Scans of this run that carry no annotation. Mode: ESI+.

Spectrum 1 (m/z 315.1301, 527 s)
strong (>30%): 315.1287
medium (5-30%): 287.1301 269.1279 243.1054 174.0843 121.0367 297.1189 241.0904 255.0975
weak (<5%): 103.0464

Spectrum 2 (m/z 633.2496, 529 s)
strong (>30%): 345.1325 347.1227 465.8714 633.2494 478.8615 272.0803 615.1977 325.8124 346.1411
medium (5-30%): 103.0492

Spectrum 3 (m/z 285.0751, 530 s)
strong (>30%): 285.0792
weak (<5%): 114.0243 257.0605 182.0339 104.0483 154.0414 117.0417 167.0098 124.9951 121.0246

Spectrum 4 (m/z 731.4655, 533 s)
strong (>30%): 573.3667 574.3682
medium (5-30%): 731.4577 116.1015 398.2768 555.3654 555.0269 590.8120 410.7571
weak (<5%): 416.2477

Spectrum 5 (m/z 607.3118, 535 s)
strong (>30%): 357.1755 301.1494 607.3195 605.3264 302.1497 303.1649 358.1841
medium (5-30%): 316.1316 536.0731 96.0730

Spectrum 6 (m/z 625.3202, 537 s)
strong (>30%): 301.1503 607.2977
medium (5-30%): 608.3126 319.1594 307.1683 302.1570 483.2145 287.1340 609.3134 485.2344

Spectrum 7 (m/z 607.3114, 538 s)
strong (>30%): 303.1713 301.1576 607.3188 357.1847
medium (5-30%): 605.3310 484.2534 350.1929 283.1539 298.1417 225.9684

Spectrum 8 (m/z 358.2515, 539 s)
strong (>30%): 358.2514
medium (5-30%): 299.1828 313.0404 238.9282 293.2292 312.1203 269.8394 317.0243 126.1014 341.9964

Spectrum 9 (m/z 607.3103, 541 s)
strong (>30%): 303.1701 605.3488 301.1549 484.2453 287.1259 357.1817
medium (5-30%): 482.2288 387.2008 591.3389 402.9723

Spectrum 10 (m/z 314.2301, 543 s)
strong (>30%): 314.2283
medium (5-30%): 287.1384
weak (<5%): 108.0765 269.1188 300.0952 285.1566 85.0155 144.0869 145.0712 86.0249

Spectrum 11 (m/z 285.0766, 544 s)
strong (>30%): 285.0791
medium (5-30%): 259.0792
weak (<5%): 117.0535 118.0601 116.0472 138.0376 98.9973 154.0468 155.0587 194.0948

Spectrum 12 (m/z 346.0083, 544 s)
strong (>30%): 302.0127 95.0740
medium (5-30%): 115.9687 318.1814 262.9696 98.9718 98.0734 114.9708 283.1728 112.1003

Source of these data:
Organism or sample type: Homo sapiens
Mass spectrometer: micrOTOF-Q II
Method: reverse phase C18, ESI positive, micrOTOF-Q II
Extract: acetonitrile-methanol (1:1)
Material: blood
Clinical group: COVID-19 (SARS-CoV-2), hospitalized
Dataset: Randomized clinical trial for the treatment of moderate to severe cases of the disease caused by the new coronavirus-2019 with chloroquine and placebo versus chloroquine and colchicine
Tags: SARS-CoV-2, Covid-19, chloroquine, colchicine, CoronaMassKB
MassIVE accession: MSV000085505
